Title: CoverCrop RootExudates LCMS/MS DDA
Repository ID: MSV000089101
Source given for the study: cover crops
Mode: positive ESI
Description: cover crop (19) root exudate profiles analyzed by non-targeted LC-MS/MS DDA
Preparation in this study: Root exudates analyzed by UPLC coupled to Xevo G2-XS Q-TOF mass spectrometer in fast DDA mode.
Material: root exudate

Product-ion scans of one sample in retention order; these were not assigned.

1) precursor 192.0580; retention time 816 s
69.0713 53
79.0589 51
85.0878 55
93.9818 51
94.0707 53
120.0767 46
133.0961 46
135.0880 48
136.0884 40
136.0980 59
150.1369 150
151.0535 999
152.0592 141
153.0666 66
162.1369 55
163.0550 40
164.0542 44
165.0694 145
175.0380 40
176.0612 47
176.0684 37
177.0696 59
178.0784 839
189.0563 46
190.0772 428
190.0888 75

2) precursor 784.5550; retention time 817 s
69.0284 244
115.0787 232
117.0897 685
127.0790 372
157.1032 383
157.1262 244
175.1308 234
175.1460 256
186.1249 999
207.1402 418
235.1540 267
244.1625 302
249.1679 244
265.1836 232
279.1854 627
281.1870 267
283.1677 256
331.2295 256
374.2587 302
389.2801 476
466.0836 244
539.2933 360
700.4653 511
720.4916 256
724.5474 244
737.5131 383
768.4775 244
784.5512 302

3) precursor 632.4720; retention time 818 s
90.0903 26
129.0162 34
133.0910 48
173.1444 56
177.1100 34
193.1676 32
195.1139 48
195.1248 144
196.1361 43
199.1124 32
211.1098 122
211.1181 91
217.2016 29
225.1298 25
269.1934 31
273.2567 34
281.1914 999
282.1911 133
319.1583 26
335.2799 28
336.2761 26
457.3105 29
471.0428 44
533.3252 29
591.3937 27
592.4141 38
614.5494 37
614.5934 40

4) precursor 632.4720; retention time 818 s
133.0827 49
141.1460 67
177.1155 48
195.1173 54
195.1251 105
195.1336 67
196.1374 45
211.1136 136
215.1784 38
225.1265 37
265.1767 35
280.1841 33
281.1924 999
282.1943 68
288.1765 34
317.2260 33
335.2713 33
335.2839 98
338.3080 33
349.2450 38
355.2935 48
369.3183 33
542.2303 38
549.2971 44
591.3827 38
591.4013 83
592.4279 49
632.4720 37

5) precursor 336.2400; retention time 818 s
148.0910 999
196.8015 645
208.0477 677
212.1387 773
219.0970 580
221.0861 612
223.1290 612
237.1135 999
238.0620 612
258.1903 806
271.9111 580
292.1946 580

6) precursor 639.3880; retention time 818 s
156.1137 338
181.1191 324
211.1044 267
211.1498 591
236.1363 338
237.2277 338
239.2299 281
269.2086 788
279.1708 267
281.1975 999
283.1925 281
293.1455 267
296.1867 394
297.1737 267
302.2435 295
315.1977 408
320.1742 295
345.1934 352
357.2000 686
357.2135 281
358.1954 295
372.2933 352
395.3553 535
409.3134 338
595.4066 619
604.6108 281
621.3783 464
627.3761 295

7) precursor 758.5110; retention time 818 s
136.0978 440
171.0450 356
175.1426 999
227.1074 440
230.2155 423
233.1820 948
278.1804 322
282.2061 846
322.2358 609
342.0246 457
355.2363 474
355.2804 305
390.3009 372
410.2537 389
419.3723 305
462.2234 643
505.2998 305
506.6652 457
560.3445 508
661.4839 339
732.9853 305
741.7113 457
742.4917 305

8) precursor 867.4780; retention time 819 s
127.1502 35
128.0733 19
231.1641 26
239.2146 18
271.1334 15
272.2013 15
290.7112 23
292.0128 15
300.1616 15
305.2018 23
309.2219 20
328.2319 17
374.3085 30
397.2288 18
423.2010 22
489.2670 32
505.3409 21
530.6551 20
568.2522 17
595.3726 21
625.5450 26
634.3122 18
667.5751 20
776.5146 16
821.4727 17
822.4419 22
851.5492 31
867.4730 999

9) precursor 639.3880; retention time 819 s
122.0560 164
152.1167 149
165.1659 157
181.1272 282
211.1154 282
225.1339 141
229.1549 141
242.1073 157
257.1892 337
259.1249 172
265.1649 141
273.2223 211
279.1715 141
281.0480 141
281.1992 172
294.1957 141
298.0858 282
303.1637 540
311.3152 157
317.2077 141
335.1208 149
339.2455 172
357.2001 313
408.2391 188
443.2177 172
529.3704 180
594.3157 164
639.3788 999

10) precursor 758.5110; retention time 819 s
131.0487 45
141.1686 66
177.1648 79
210.1166 84
230.1563 61
281.0468 43
282.1998 45
283.0639 152
283.1638 43
286.7021 54
311.3392 41
381.2868 41
439.3839 68
469.3499 41
493.4314 43
499.2796 75
652.3237 57
671.3627 50
671.4020 86
700.3941 52
714.4733 48
714.5592 41
723.9659 43
745.4221 68
753.8651 45
755.3823 50
758.5160 999

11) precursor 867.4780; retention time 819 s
57.0371 56
69.0447 42
115.0750 45
117.0859 33
117.0918 33
147.0841 40
175.1315 33
227.0042 33
228.1947 49
299.7188 55
303.3562 35
307.2188 44
349.2605 60
414.2733 36
485.4438 40
513.3423 55
523.3237 36
555.3478 67
569.3369 33
589.3670 36
705.4777 40
744.5648 36
761.4780 38
805.5113 36
815.5652 36
822.5182 47
839.9341 45
867.4796 999

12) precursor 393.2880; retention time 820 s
83.0866 78
93.0766 124
107.0833 70
119.0839 127
121.0980 100
121.1033 100
123.1192 63
135.1177 69
142.0568 60
147.1147 60
157.0875 60
173.0978 202
181.1015 69
197.1327 142
199.1159 166
201.1362 72
213.1306 66
228.1448 72
241.1545 78
250.1671 72
255.1837 127
260.9623 66
267.1804 312
268.1798 999
268.1921 721
269.1777 106
312.3296 176
312.3381 66

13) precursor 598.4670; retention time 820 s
89.0630 23
109.1053 17
116.0801 19
119.0849 19
211.0668 18
211.1112 999
212.1213 90
222.8281 16
224.1199 22
241.2026 24
249.1366 32
251.1830 20
253.1383 16
255.2152 34
279.1730 51
283.0533 20
286.1902 18
295.1787 25
297.1838 247
298.1889 20
299.1814 37
356.0683 16
363.3137 17
389.2208 18
415.2671 18
457.2283 17
580.4301 16
584.3084 19

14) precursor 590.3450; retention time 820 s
116.0839 28
137.0586 19
182.0988 53
191.1979 17
195.1028 17
196.1164 17
209.1103 17
211.1077 26
222.1347 50
223.1401 27
227.1019 24
234.1600 17
263.1576 15
263.1682 31
278.1895 999
278.2013 333
279.1823 26
279.1935 63
279.2047 28
281.1870 17
283.1602 19
297.2049 25
375.3052 18
392.2762 16
417.2355 16
517.0093 19
549.1897 17
565.3672 33

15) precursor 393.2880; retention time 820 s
83.0836 36
91.0577 50
92.0588 40
100.1149 36
105.0653 33
110.1128 102
133.0822 34
143.0952 60
148.0426 37
149.0579 33
167.0800 42
171.1263 37
175.1467 43
197.1307 34
205.2005 33
207.1260 77
215.1381 67
249.1596 34
251.0956 64
253.1591 84
264.3083 40
265.2489 34
267.1786 57
268.1846 999
269.1983 125
270.1836 60
273.1024 42
365.2437 37

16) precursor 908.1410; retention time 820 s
75.0458 273
115.0718 284
173.1138 999
173.1229 284
185.1100 273
185.1250 326
214.1390 347
215.1615 473
223.1439 389
243.1634 466
272.1843 263
281.1826 442
331.2196 273
447.2916 479
447.3043 303
455.8180 368
484.8360 442
513.3588 263
542.3508 263
564.3912 284
735.5069 273
736.2413 431
787.0325 326
793.5221 652
795.5410 414
795.5609 273
809.5847 273
908.1281 921

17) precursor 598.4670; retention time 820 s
93.0733 43
115.0735 18
117.0855 18
177.1123 15
199.1663 15
211.1127 999
212.1119 122
227.1017 16
236.1236 21
269.9797 15
280.2949 15
295.1725 27
297.1758 18
297.1866 57
298.1705 15
298.1896 58
298.2071 23
298.2954 16
310.3527 15
314.3244 23
368.2003 16
372.1050 29
376.4082 40
378.8744 64
399.2445 29
475.1171 16
515.1129 16
557.3184 15

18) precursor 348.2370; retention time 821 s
107.0839 285
116.0539 238
164.1058 274
180.0739 250
218.1021 999
234.1301 238
275.3140 274
319.1378 285

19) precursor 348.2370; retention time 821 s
95.0859 555
127.0539 833
138.0912 777
163.0663 666
180.0767 694
189.0672 583
220.1149 610
221.1202 916
224.0755 555
233.0921 555
235.1358 500
236.1477 999
241.8781 555
279.0336 638
319.1531 805
333.2523 610
348.2322 555

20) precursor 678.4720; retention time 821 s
83.0861 23
100.1113 103
100.1201 67
117.0932 25
177.1115 30
211.1001 29
211.1105 80
213.1261 25
215.8450 24
229.1156 25
279.1017 30
279.1720 38
281.1669 24
281.1880 999
281.2043 258
282.1946 284
299.1711 169
299.2002 956
300.2038 188
301.2119 31
304.9071 26
315.2042 25
324.1690 49
398.2577 26
424.0420 26
579.3922 43
660.6697 28
678.4733 166

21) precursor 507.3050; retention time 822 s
97.1019 113
148.0709 146
171.0657 80
171.9634 128
199.1250 88
209.1362 88
211.1055 73
238.1266 73
255.2124 88
264.2803 124
285.0419 95
345.2553 131
401.9872 106
427.3311 164
427.3491 825
448.2801 149
450.2854 434
450.8548 138
451.3016 295
452.3081 288
460.2374 128
463.2956 84
465.5635 77
467.1427 109
489.3062 430
489.3191 999
490.3267 273
498.0005 84

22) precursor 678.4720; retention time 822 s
97.0629 13
100.1077 14
100.1169 17
116.1410 13
118.0999 52
178.0899 26
211.1111 48
212.1179 15
248.2383 15
265.1478 23
269.1366 38
281.1903 999
282.1850 40
282.2016 181
285.2146 14
297.2884 15
299.1740 13
299.2023 919
300.2001 71
300.2161 113
301.8542 13
402.1253 18
426.2718 14
433.4012 28
496.3449 17
637.3609 17
637.4031 14
637.4630 14

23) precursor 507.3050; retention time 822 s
100.1189 90
123.1257 198
211.1070 71
212.1165 62
213.1891 118
251.1382 62
271.2369 74
291.2240 71
337.1859 93
351.1748 74
369.1867 220
386.0084 87
409.3409 62
427.3557 442
428.3396 127
428.3829 83
435.2780 105
436.2842 71
450.2890 399
451.2904 392
451.3096 245
463.3050 79
464.3159 90
466.1982 74
489.3161 999
489.3435 501
489.5070 105
490.3167 183

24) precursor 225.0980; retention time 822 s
94.9785 56
98.9609 67
153.0755 88
155.0829 53
156.0958 117
165.0726 50
167.0782 119
167.0869 60
169.1006 95
179.0845 50
180.0922 69
180.1002 48
181.0656 53
182.0771 117
182.1063 137
183.0823 66
193.0118 59
195.0814 641
195.0932 92
196.0795 59
196.0899 110
197.0951 165
197.1065 63
197.1311 92
207.1197 84
209.1010 142
210.1041 999
211.1060 53

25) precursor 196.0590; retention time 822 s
77.0479 29
109.0535 33
109.0919 44
114.0446 56
115.0536 26
129.0716 26
136.9671 27
136.9925 44
151.0534 56
152.0602 339
152.0694 116
153.0701 999
154.0685 52
154.0779 34
165.0724 215
166.0694 81
167.0790 110
167.0855 289
168.0921 133
168.1052 43
169.1039 70
179.0915 30
179.1928 34
181.0634 120
181.0718 137
182.0672 57
182.0800 72
182.1155 40

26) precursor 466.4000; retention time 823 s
86.0589 47
86.0685 65
100.1128 49
102.0962 73
114.0557 999
133.0872 55
139.0703 49
196.1323 650
197.1356 122
279.2218 86
285.1624 62
301.1851 55
337.2991 94
357.1432 65
422.3462 52

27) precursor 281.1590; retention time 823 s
196.0898 33
210.1044 30
211.1120 999
212.1170 123
225.1274 134
226.1332 17

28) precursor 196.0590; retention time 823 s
106.0644 25
109.0902 28
115.0858 33
126.1216 35
128.0586 28
141.0723 106
141.0804 76
142.0820 97
151.0571 33
152.0637 341
153.0691 999
154.0762 26
155.0860 26
166.0760 61
167.0882 342
167.9634 31
168.0909 99
168.1045 64
169.0959 53
179.0887 25
181.0662 185
181.0871 33
182.0702 67
182.0810 29

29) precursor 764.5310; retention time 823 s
59.0515 708
89.0614 418
100.1193 618
108.0840 690
117.0857 454
117.0921 545
137.1036 363
175.1306 345
204.1485 472
265.1232 999
281.2005 436
421.3392 527
423.2486 400
467.3445 400
483.3125 345
491.0561 418
548.6249 400
638.3805 509
640.4608 454
647.4470 363
648.4044 418
665.4600 363
665.9011 418
678.4694 454
701.4402 400
701.5604 381
719.6937 436
736.4874 836

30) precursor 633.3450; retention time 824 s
95.0888 508
111.1164 593
117.0552 339
133.0813 407
137.1300 423
165.1322 339
175.1279 457
195.1288 305
252.1329 339
259.2458 491
276.2173 610
283.0953 372
313.1705 339
338.1761 372
361.2768 339
424.3035 525
425.3163 474
435.2889 322
549.4020 407
570.3901 322
584.9343 305
592.3133 559
601.0580 593
618.3430 999

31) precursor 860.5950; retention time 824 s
59.0516 75
90.0895 44
116.0815 46
131.0700 45
131.0770 131
233.1718 48
277.2142 77
405.2418 116
556.3305 77
579.2569 53
580.5787 48
754.6826 44
757.8561 186
814.5612 44
827.5728 99
832.1155 48
860.5900 999

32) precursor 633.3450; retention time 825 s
117.0878 86
117.0958 135
134.0827 59
145.1924 62
193.1220 55
222.0927 55
237.1621 77
247.2071 62
261.2239 92
298.1750 62
311.1768 83
392.2529 145
457.3575 105
499.2159 92
576.3188 68
598.5558 62
614.9147 71
615.5388 55
618.3491 65
633.3499 999

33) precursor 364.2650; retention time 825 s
93.0705 437
109.1023 375
132.0549 390
133.1034 437
195.0858 343
208.1359 359
210.1296 999
267.2512 343
292.2139 827
295.2470 312
295.2668 937
323.2059 359
329.2898 281
348.2349 406
349.2651 328
364.2647 475

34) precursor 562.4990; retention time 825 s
81.0753 156
105.0708 117
109.0990 117
131.0695 156
147.1147 130
149.0912 123
194.0981 162
224.2098 117
237.0157 156
245.2283 285
263.1564 117
263.2339 117
263.2433 249
264.2302 156
264.2517 136
266.1787 117
278.1877 999
279.1937 272
280.2643 117
281.2531 246
282.1623 182
283.1699 130
298.2659 130
358.3073 123
371.1659 214
439.7827 136
521.3708 214
522.3748 117

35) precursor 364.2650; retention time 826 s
82.9885 365
150.0658 461
164.1504 423
187.0508 365
191.0674 384
219.1044 500
255.2126 461
257.2465 999
280.1497 576
280.2020 461
320.3285 365
324.2026 461
334.1769 384
347.1843 346

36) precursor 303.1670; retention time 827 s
79.0591 40
91.0551 84
115.0613 154
131.0869 42
133.1028 52
141.0728 38
143.0824 38
147.0830 92
156.0935 48
157.1015 60
158.1008 40
161.0938 48
171.0767 253
175.0715 74
185.1299 47
185.1376 118
186.0992 48
189.0910 999
189.1028 195
190.0811 40
190.0963 38
192.0899 64
199.1475 44
221.1291 74
225.1277 48
263.1076 74
288.1339 42
289.1725 44

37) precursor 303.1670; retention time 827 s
115.0543 44
129.0707 49
145.1040 46
157.0995 59
157.1056 43
169.9902 34
171.0921 209
172.0791 38
175.1240 118
176.0751 34
179.1405 66
185.1280 71
189.0888 999
189.0981 424
190.0943 51
190.1008 42
203.1050 87
204.1225 135
209.1387 34
211.1133 69
212.1184 49
217.1214 38
229.1187 34
229.1319 74
234.1178 39
261.1148 34
267.2140 54
289.1859 44

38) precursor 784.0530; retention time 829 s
59.0501 155
81.0363 204
115.0750 250
157.1035 999
157.1162 307
175.1317 262
186.1224 332
186.1311 135
215.1421 451
215.1511 252
244.1629 645
273.1851 155
302.2021 112
302.2133 263
302.7078 86
322.2332 477
331.2170 280
389.2634 293
429.2750 155
447.2975 390
487.3492 118
505.3401 502
506.3468 123
561.3707 109
621.4229 181
679.4448 106
735.4971 158
737.5071 195

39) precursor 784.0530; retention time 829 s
117.0892 281
157.1038 269
175.1344 191
186.1201 202
186.1300 427
186.1391 223
206.1357 165
215.1422 999
233.1816 182
244.1635 266
264.1811 197
273.1858 294
273.2073 177
285.2881 223
291.2103 133
302.2065 397
389.2505 261
447.2972 585
505.3447 203
564.3724 142
603.4020 119
619.4292 130
621.4083 278
622.4179 119
677.4730 209
679.4526 298
736.5066 119
766.6452 136

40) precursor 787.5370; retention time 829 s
59.0503 32
59.0539 10
101.0546 12
109.1004 12
117.0899 16
217.1586 18
219.1226 17
251.1875 13
284.9777 22
369.3737 16
393.4290 13
417.2457 12
529.3279 12
572.5850 15
585.3909 16
609.9400 13
610.9576 21
615.0662 28
623.3332 12
637.9230 12
645.4589 14
651.4653 56
742.7134 63
770.7759 13
771.5923 36
780.9326 14
787.5378 999

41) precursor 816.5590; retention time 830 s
100.1155 29
115.0745 55
127.1141 29
175.1063 31
207.0646 32
279.2060 36
290.2575 29
350.1092 34
355.0754 44
356.0838 53
357.0854 36
391.3373 29
398.2792 47
400.3278 29
419.2562 69
423.4034 29
477.2572 39
578.1415 79
579.3339 40
609.4034 44
633.5731 40
635.7598 34
683.6009 58
724.5391 63
725.5128 65
775.5405 42
781.5967 36
816.5568 999

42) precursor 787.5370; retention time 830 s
101.0562 19
149.1387 13
217.1380 13
237.1407 12
244.1492 20
278.1885 13
279.1653 13
296.1806 12
298.1934 15
347.7195 14
377.2763 13
394.2721 16
403.3201 12
423.3078 38
506.3496 14
510.2774 15
518.8513 25
552.3292 23
614.3802 14
626.4857 15
667.4844 13
673.2288 13
673.4068 14
726.5780 14
742.5143 12
752.4852 24
769.5967 14
787.5352 999

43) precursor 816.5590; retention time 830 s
59.0511 40
125.0874 28
141.9190 25
232.1674 34
343.0099 26
347.2561 39
389.2601 28
409.2835 26
445.9139 29
474.3021 29
536.1296 26
575.4601 32
585.8879 25
617.3233 28
633.4286 76
643.4984 28
655.9400 59
721.4506 37
753.5529 91
759.5132 28
764.7807 25
809.6015 45
810.8159 28
816.5562 999

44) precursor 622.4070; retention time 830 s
115.0801 38
142.1580 53
175.1333 29
180.9912 25
183.1630 25
187.1127 35
205.0232 24
210.1047 34
211.0906 24
211.1159 98
219.1300 38
257.1555 27
279.1769 999
279.1931 145
280.1767 74
280.1902 28
281.1893 53
282.1916 61
299.2047 28
324.2025 28
443.3093 38
517.4872 25
521.3047 28
577.3746 28
577.4265 27
578.3829 44
581.2157 32
584.5119 29

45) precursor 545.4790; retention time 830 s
181.1371 360
211.1144 400
251.1574 879
272.1770 700
281.0331 999
303.1186 540
328.1948 580
346.2990 380
366.3094 719
379.2239 440
410.3069 400
460.1710 380
475.3216 799
498.3621 400
504.3678 660
529.3217 360

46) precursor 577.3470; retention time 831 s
100.1067 26
109.1019 24
185.1233 27
195.1145 28
197.0928 27
200.1188 30
209.0973 70
211.1069 151
211.1162 286
212.1112 66
212.1241 53
238.1823 31
253.1629 27
279.1740 999
280.1691 101
280.1848 32
281.0513 30
281.1968 189
298.1939 61
299.2000 59
323.0139 43
368.2902 31
431.3223 47
439.2273 27
457.2636 27
479.2846 34
493.2626 36
536.9742 27

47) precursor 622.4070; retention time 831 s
114.0412 14
197.0986 14
210.1017 22
210.1103 14
211.1123 57
212.1099 13
212.1189 30
240.1583 16
279.1741 999
279.1988 24
280.1748 119
281.1906 79
281.2026 14
283.1690 15
297.1926 14
299.2007 50
300.1943 31
305.1531 16
331.2095 18
337.1888 16
394.2562 14
398.2850 16
475.8218 28
526.0654 14
550.2945 30
578.3544 27
604.4024 14
622.4141 106

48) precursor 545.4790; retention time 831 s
233.1687 280
241.1970 368
255.2401 442
282.2831 309
294.2329 471
295.1053 397
500.4012 294
504.3566 795
506.1544 368
528.4661 353
545.4713 999

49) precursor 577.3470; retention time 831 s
156.1884 29
193.1935 43
198.0994 27
209.0953 28
211.0742 28
211.1095 219
212.1131 94
212.1218 56
221.0954 27
223.1164 40
225.1941 47
230.1170 28
251.1194 33
267.1824 40
279.1734 999
280.1815 27
280.1918 27
295.1944 25
337.1874 45
394.2232 61
437.2241 33
457.3280 32
457.4098 29
488.3823 45
508.2898 40
535.4358 32
536.4338 27
559.4513 27

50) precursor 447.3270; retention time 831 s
89.0620 37
97.0972 41
113.0964 37
113.1361 51
119.0854 37
121.0374 87
149.0237 999
149.0630 79
150.0270 75
150.0377 92
165.0712 39
205.1202 51
207.0296 230
208.0345 35
223.0562 128
279.1586 55
301.3088 47
311.3764 57
313.2865 39
326.9890 39
341.0227 138
342.0094 39
343.0114 43
343.0262 162
386.3909 41
406.3888 39
407.3423 43
429.4009 43

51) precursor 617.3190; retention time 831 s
83.0860 337
92.0609 244
100.1114 209
149.1378 244
158.0995 232
177.0910 244
208.1201 244
212.1223 256
218.1909 209
226.0706 279
243.0996 290
245.2348 325
249.7201 209
253.0872 999
259.1390 256
259.8263 232
281.1928 325
339.2020 209
399.2489 488
547.2917 244
563.5113 221
577.4550 244
582.3478 290
582.5354 697
